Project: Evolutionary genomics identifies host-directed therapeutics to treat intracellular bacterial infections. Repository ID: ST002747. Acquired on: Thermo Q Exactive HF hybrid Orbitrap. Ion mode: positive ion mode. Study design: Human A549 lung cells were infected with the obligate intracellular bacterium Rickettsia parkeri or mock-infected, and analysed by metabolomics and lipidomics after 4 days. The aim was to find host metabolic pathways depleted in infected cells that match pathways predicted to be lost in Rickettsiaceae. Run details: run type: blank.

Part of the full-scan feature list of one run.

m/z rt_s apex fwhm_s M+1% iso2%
296.2195 457 2.0e5 35 - -
343.2621 458 8.8e4 7 - -
792.6711 458 2.0e5 8 47 -
227.2061 458 8.0e4 31 - -
317.2410 458 6.6e4 29 - -
576.5351 459 1.3e5 6 - -
797.6262 459 1.1e5 8 63 -
577.5382 459 8.9e4 4 - -
605.5140 459 6.8e4 6 - -
416.3732 459 7.8e4 13 - -
619.5274 460 1.9e5 5 36 -
797.4541 460 7.6e4 5 - -
457.3499 460 8.3e4 20 - -
884.4881 460 1.3e5 12 - -
963.6259 461 8.2e4 8 60 -
802.4095 461 7.9e4 5 - -
879.5326 461 2.7e5 8 49 -
552.5349 461 1.6e5 5 - -
1294.3633 461 7.7e4 5 118 -
828.4254 461 1.4e5 4 43 -
368.3008 461 6.9e4 39 - -
1296.3630 462 1.2e5 4 64 44
920.5581 462 8.1e4 9 - -
823.4697 462 1.7e5 5 52 -
301.7893 462 1.3e5 2 - -
881.5459 462 1.0e5 9 43 -
949.6106 462 1.0e5 7 51 -
580.5662 462 8.9e4 5 47 -
1335.3897 463 9.7e4 3 98 -
851.5007 463 7.9e4 5 - -
354.1603 463 1.5e5 33 - -
301.7938 463 1.5e5 4 - -
649.4651 463 8.7e4 5 - -
410.3476 464 1.2e5 36 - -
654.6786 465 8.7e4 10 - -
524.5400 466 1.0e5 5 43 -
460.3575 466 9.5e4 8 - -
250.9029 466 8.1e4 14 - -
784.6660 466 7.1e4 7 - -
779.5932 467 2.4e5 6 - -
301.7957 467 1.7e5 7 - -
352.2457 467 1.2e5 6 - -
955.7574 468 1.4e5 5 80 31
950.8017 468 1.4e5 6 68 -
393.8391 468 6.6e4 11 - -
423.2828 468 2.6e5 6 32 -
334.1986 468 2.0e5 6 - -
841.4810 468 1.2e5 3 - -
1509.7510 468 1.2e5 4 78 44
668.6940 468 9.8e4 7 - -
794.4544 468 8.5e4 6 - -
778.5897 469 4.3e5 6 - -
846.4359 469 1.5e5 5 76 -
377.2296 469 1.5e5 8 - -
853.5164 469 8.1e4 5 64 -
486.4268 469 9.2e4 10 - -
362.1938 469 8.8e4 6 - -
640.6627 469 8.0e4 8 - -
459.3541 470 3.7e5 7 - -
406.3292 470 1.1e5 6 - -
277.9218 470 7.1e4 7 - -
636.4556 470 6.7e4 7 - -
851.5012 470 7.5e4 4 - -
626.6437 470 7.4e4 10 - -
823.4695 472 7.4e4 7 - -
337.2347 472 1.3e5 34 - -
825.4851 472 7.2e4 4 - -
830.4408 473 1.2e5 5 52 -
828.4254 473 7.2e4 6 - -
722.5075 476 3.8e5 32 - -
567.5923 476 2.8e5 5 19 -
301.7967 477 1.1e5 10 - -
250.1780 477 6.5e4 57 - -
393.2975 477 1.0e5 27 - -
259.1516 477 1.0e5 33 - -
335.1251 478 1.6e5 34 - -
359.2403 478 9.9e4 31 - -
553.5749 478 7.7e4 6 - -
349.1832 478 7.5e4 11 - -
552.5714 479 1.5e5 6 - -
266.2436 480 6.5e4 33 - -
443.3342 481 1.2e5 31 - -
315.2310 481 6.9e4 19 - -
270.2789 483 6.7e4 35 - -
285.1307 483 2.1e5 32 - -
907.2599 483 2.0e5 5 77 46
621.6293 483 1.3e5 6 - -
398.1865 483 1.2e5 32 - -
906.2591 484 2.3e5 5 - -
574.5171 485 9.7e4 4 - -
552.5352 485 8.6e4 5 - -
361.2347 485 9.3e4 31 - -
570.5647 485 7.5e4 4 - -
1370.3813 486 7.7e4 3 85 71
301.7906 487 1.4e5 21 - -
569.5612 487 1.2e5 5 - -
769.6745 487 7.8e4 8 - -
494.5297 487 6.5e4 6 - -
773.6260 487 9.6e4 8 43 -
343.2622 487 8.7e4 20 - -
1369.3840 487 7.7e4 4 - -
768.6715 488 1.3e5 8 - -
611.6281 489 7.3e4 26 - -
799.6418 491 6.9e4 8 - -
296.2195 492 1.9e5 34 15 -
794.6867 492 1.2e5 9 - -
706.7439 492 8.2e4 5 63 -
429.3187 493 8.2e4 32 - -
233.0783 493 7.2e4 32 - -
795.6897 494 7.1e4 8 39 -
536.5766 495 9.1e4 5 - -
583.5775 495 7.1e4 4 - -
566.5498 496 7.0e4 7 - -
309.1307 496 1.2e5 32 - -
227.2062 496 8.7e4 32 - -
354.1603 496 1.5e5 31 - -
907.5636 497 1.0e5 14 65 -
301.7957 497 9.4e4 8 - -
413.3236 497 8.0e4 31 - -
647.5584 498 1.4e5 5 65 -
830.4409 499 9.8e4 5 - -
331.2094 499 1.3e5 5 - -
825.4855 499 1.4e5 5 - -
329.1569 500 2.1e5 34 - -
851.5015 500 1.0e5 5 64 -
856.4563 500 8.2e4 4 - -
608.5981 500 7.7e4 6 - -
632.5976 500 6.9e4 28 - -
838.7283 501 7.7e4 5 - -
332.2904 501 2.6e5 32 - -
580.5664 501 1.0e5 5 - -
385.2923 501 8.8e4 35 - -
751.6241 501 9.9e4 7 63 -
581.5706 501 6.7e4 6 - -
666.7219 502 8.0e4 6 47 -
807.7384 502 7.5e4 4 52 -
329.2465 502 1.3e5 33 - -
565.6026 503 1.7e5 5 39 -
652.7068 503 6.9e4 5 - -
695.7221 505 9.2e4 9 - -
869.5126 505 8.0e4 4 - -
458.4204 505 6.7e4 3 - -
874.4670 505 9.4e4 4 - -
822.4860 505 7.4e4 5 - -
402.3570 505 7.1e4 32 - -
778.5896 506 3.6e5 6 58 -
414.1128 506 6.6e4 12 - -
459.3540 506 3.7e5 7 27 -
334.1986 506 1.7e5 6 - -
423.2829 507 2.4e5 5 37 -
377.2295 507 1.6e5 9 - -
681.7062 507 7.9e4 7 - -
362.1936 507 7.9e4 6 - -
1565.8131 507 1.0e5 4 85 46
352.2454 507 9.4e4 6 - -
668.6937 507 9.6e4 10 - -
913.7466 508 2.0e5 4 76 24
581.4967 508 8.7e4 3 - -
886.7177 508 7.2e4 7 - -
394.2333 508 6.6e4 15 - -
473.2647 508 1.7e5 7 - -
301.7934 508 1.4e5 4 - -
308.8613 508 9.4e4 6 - -
881.7629 508 8.1e4 8 - -
629.5029 508 6.6e4 27 - -
908.7907 509 2.4e5 5 64 22
949.8189 509 1.3e5 5 63 -
885.7150 509 1.0e5 8 - -
853.5160 509 8.3e4 4 - -
880.7594 510 1.3e5 8 - -
858.4719 510 8.4e4 5 60 -
1484.4276 510 6.9e4 3 116 83
301.7879 510 1.1e5 3 - -
702.6000 511 6.7e4 5 - -
772.6845 512 1.3e5 6 77 -
732.6166 512 1.1e5 5 - -
1021.3045 512 9.3e4 4 83 72
744.6538 512 9.0e4 5 59 -
757.6486 513 2.7e5 5 44 -
980.2773 513 2.0e5 4 96 81
337.2348 513 1.2e5 32 - -
301.7966 513 1.4e5 5 - -
553.4592 516 8.4e4 15 - -
594.6214 517 2.5e5 5 47 -
359.2403 518 1.1e5 29 - -
580.6032 518 7.9e4 5 - -
712.6235 520 1.4e5 5 44 -
707.6679 520 8.4e4 4 53 -
369.3514 521 8.9e4 15 - -
383.3307 524 8.9e4 5 - -
597.5931 524 9.3e4 4 - -
589.5306 524 1.2e5 29 - -
443.3342 525 1.3e5 31 - -
361.2347 526 7.7e4 30 - -
569.4330 528 1.3e5 31 28 -
694.6123 529 8.5e4 5 - -
349.1831 529 6.9e4 31 - -
759.7350 529 6.6e4 6 - -
773.7509 529 7.2e4 7 - -
596.5922 531 8.9e4 35 - -
723.5102 532 1.3e5 30 - -
335.1251 533 1.7e5 32 - -
632.5975 533 8.0e4 5 - -
853.5165 535 1.3e5 5 40 -
858.4721 535 1.1e5 4 37 -
399.3081 535 1.1e5 30 - -
315.1778 536 8.8e4 6 - -
722.5078 537 3.6e5 30 - -
301.7932 537 8.8e4 6 - -
701.4092 537 6.8e4 79 - -
296.2195 538 2.0e5 32 - -
636.6292 538 7.3e4 5 57 -
1097.3217 538 8.4e4 5 - -
1096.3233 538 7.2e4 4 - -
1054.2967 539 1.7e5 5 89 83
301.7887 540 1.1e5 12 - -
414.1129 540 6.5e4 14 - -
810.4937 541 1.8e5 4 - -
394.2333 541 7.0e4 18 - -
977.8487 541 6.5e4 5 87 -
936.8224 541 1.8e5 4 74 -
460.3574 541 1.1e5 7 - -
778.5896 542 2.7e5 7 60 -
941.7775 542 1.8e5 4 61 27
809.4905 542 4.0e5 5 - -
908.7901 542 1.6e5 6 63 25
913.7463 542 1.4e5 5 52 -
681.7060 542 7.3e4 8 - -
423.2829 543 1.8e5 6 - -
459.3540 543 3.6e5 7 - -
250.9029 544 7.2e4 31 - -
569.4329 548 1.1e5 30 - -
309.1307 549 1.1e5 30 - -
457.3500 549 1.0e5 29 - -
426.3689 551 6.6e4 39 - -
301.7873 551 9.6e4 5 - -
722.5077 553 3.6e5 27 - -
850.7486 553 1.6e5 5 - -
301.7945 553 1.4e5 4 - -
915.8718 554 7.1e4 4 47 -
851.7516 554 9.6e4 6 - -
564.3589 554 7.2e4 138 - -
929.8867 554 6.9e4 5 - -
845.7937 554 2.4e5 5 50 -
622.6501 554 9.8e4 5 57 -
886.8190 554 9.2e4 5 - -
373.2195 555 8.5e4 53 - -
442.3006 556 7.6e4 87 - -
632.5976 558 7.2e4 24 - -
589.5307 559 1.2e5 27 45 -
373.1834 560 8.7e4 25 - -
723.5103 561 1.4e5 29 - -
1169.3413 562 9.9e4 4 117 -
443.3342 563 1.4e5 28 - -
1128.3153 563 1.9e5 4 94 83
878.7860 564 1.6e5 5 25 -
882.7383 565 1.5e5 5 57 -
877.7831 566 2.5e5 5 - -
706.6916 566 8.8e4 5 - -
301.7901 566 1.5e5 13 - -
731.6931 566 7.4e4 4 - -
774.7600 566 6.9e4 4 - -
695.6216 567 1.2e5 6 - -
359.2402 567 1.2e5 27 - -
715.6728 567 6.8e4 5 - -
760.7448 567 6.8e4 3 - -
674.6461 567 2.8e5 5 46 -
747.7354 567 2.3e5 6 63 -
719.7059 567 2.1e5 5 54 -
315.1776 567 8.5e4 51 - -
690.6662 567 1.5e5 5 - -
705.6881 567 1.5e5 5 - -
881.5479 567 1.4e5 5 - -
712.6020 568 1.2e5 5 - -
718.6835 568 1.1e5 5 - -
886.5033 568 7.7e4 5 63 -
385.2922 570 9.1e4 28 - -
664.6600 572 6.9e4 6 68 -
879.7885 572 7.9e4 4 - -
882.7376 573 1.4e5 5 - -
352.2458 573 7.1e4 8 - -
668.6936 573 6.9e4 28 - -
877.7824 574 2.8e5 5 64 -
858.4510 574 3.0e5 5 51 23
837.5216 575 2.5e5 4 48 -
301.7916 575 1.4e5 5 - -
385.3462 578 1.7e5 6 - -
751.6932 578 1.2e5 4 41 -
775.7664 579 3.9e5 6 59 17
807.7565 579 3.3e5 5 58 17
563.4433 579 9.5e4 6 - -
737.6780 579 6.8e4 5 - -
764.6864 579 3.3e5 5 51 -
744.5913 579 2.1e5 6 49 -
793.7420 579 1.8e5 6 60 -
722.6560 579 1.1e5 5 - -
779.7247 579 1.1e5 5 48 -
727.6117 579 9.7e4 5 - -
732.6992 579 9.5e4 5 40 -
761.7508 580 3.2e5 5 52 -
696.6278 580 2.2e5 5 46 -
367.3358 580 1.9e5 6 36 -
747.7357 580 1.0e5 5 39 -
301.7893 580 1.4e5 2 - -
766.6902 581 1.1e5 8 49 -
1068.3479 581 7.6e4 3 95 97
690.6663 581 7.2e4 5 - -
596.5919 583 8.5e4 23 - -
1243.3611 584 9.7e4 4 121 -
871.7364 584 7.4e4 6 - -
651.5751 584 7.0e4 98 - -
1202.3342 584 1.7e5 4 104 100
301.7890 584 1.3e5 5 - -
867.7841 584 7.4e4 5 - -
369.3514 585 2.5e5 13 32 -
354.1602 585 1.7e5 54 - -
866.7799 585 9.5e4 6 - -
250.1780 585 6.6e4 5 - -
792.7071 586 9.4e4 11 - -
385.2922 589 9.5e4 27 - -
429.3186 590 9.2e4 32 - -
332.2903 590 2.8e5 52 - -
818.7224 591 7.1e4 16 - -
780.7073 593 9.5e4 10 55 -
399.3080 593 1.3e5 23 - -
651.6508 596 6.5e4 17 - -
349.1831 596 8.4e4 71 - -
301.7940 598 1.4e5 6 - -
589.5305 598 1.1e5 26 - -
909.5785 598 7.2e4 6 - -
413.2664 600 3.3e5 150 - -
806.7229 600 1.0e5 10 63 -
692.6911 600 6.8e4 5 - -
413.3235 601 9.0e4 51 - -
569.4328 601 1.1e5 36 32 -
279.2793 601 6.8e4 46 - -
1317.3786 604 9.7e4 5 129 -
1276.3525 604 1.2e5 5 118 -
585.4765 605 8.6e4 50 - -
768.7068 605 1.5e5 5 61 -
773.6624 605 8.7e4 5 50 -
871.5117 605 8.5e4 5 - -
886.4819 606 1.2e5 5 52 -
375.0279 606 6.9e4 49 - -
870.5084 606 1.6e5 5 - -
301.7949 606 1.4e5 11 - -
799.6783 608 1.2e5 8 48 -
361.2346 608 9.9e4 22 - -
890.8169 608 7.3e4 10 - -
794.7226 609 2.3e5 9 66 23
820.7385 609 3.4e5 12 62 -
825.6941 609 1.7e5 11 47 -
301.7884 610 8.7e4 4 - -
847.7570 611 1.2e5 12 49 -
302.3051 612 7.3e4 13 - -
894.8108 612 1.5e5 5 59 -
589.5305 612 1.2e5 23 - -
904.8320 612 8.7e4 11 - -
851.7096 612 8.5e4 10 62 -
899.7676 612 9.6e4 5 55 -
737.0577 613 7.6e4 32 - -
457.1833 613 7.5e4 34 - -
846.7542 613 1.8e5 13 - -
873.7729 614 1.1e5 8 - -
621.5204 614 6.9e4 8 - -
426.3688 614 7.1e4 58 - -
285.1306 615 2.6e5 56 - -
333.2938 615 6.9e4 10 - -
782.7229 616 1.8e5 11 - -
872.7704 616 1.3e5 9 - -
877.7252 616 6.7e4 10 - -
521.4394 616 6.7e4 35 - -
783.7260 617 1.0e5 10 - -
898.7851 617 8.9e4 7 - -
447.3457 617 7.0e4 9 - -
389.2280 617 8.1e4 41 - -
315.2310 618 8.9e4 18 - -
815.7821 619 9.3e4 6 59 -
357.1468 620 6.9e4 74 - -
252.2279 620 7.0e4 54 - -
809.7419 621 1.2e5 9 - -
356.3268 621 9.7e4 27 - -
1393.3981 621 1.5e5 5 - -
808.7389 622 1.9e5 11 - -
1352.3715 622 1.8e5 4 65 40
813.6943 622 8.6e4 11 - -
1394.3980 622 1.2e5 5 68 40
1391.3995 623 1.0e5 4 107 -
1350.3723 623 9.4e4 4 125 -
301.7919 624 1.3e5 3 - -
596.5920 625 8.1e4 20 - -
416.3731 625 8.0e4 67 - -
317.0694 626 1.0e5 95 - -
522.4727 626 7.7e4 55 - -
554.4625 626 7.4e4 29 - -
860.7700 626 6.8e4 9 - -
632.5978 627 1.0e5 5 - -
513.4192 628 1.2e5 16 - -
662.9481 628 9.0e4 11 - -
331.2094 629 1.3e5 2 - -
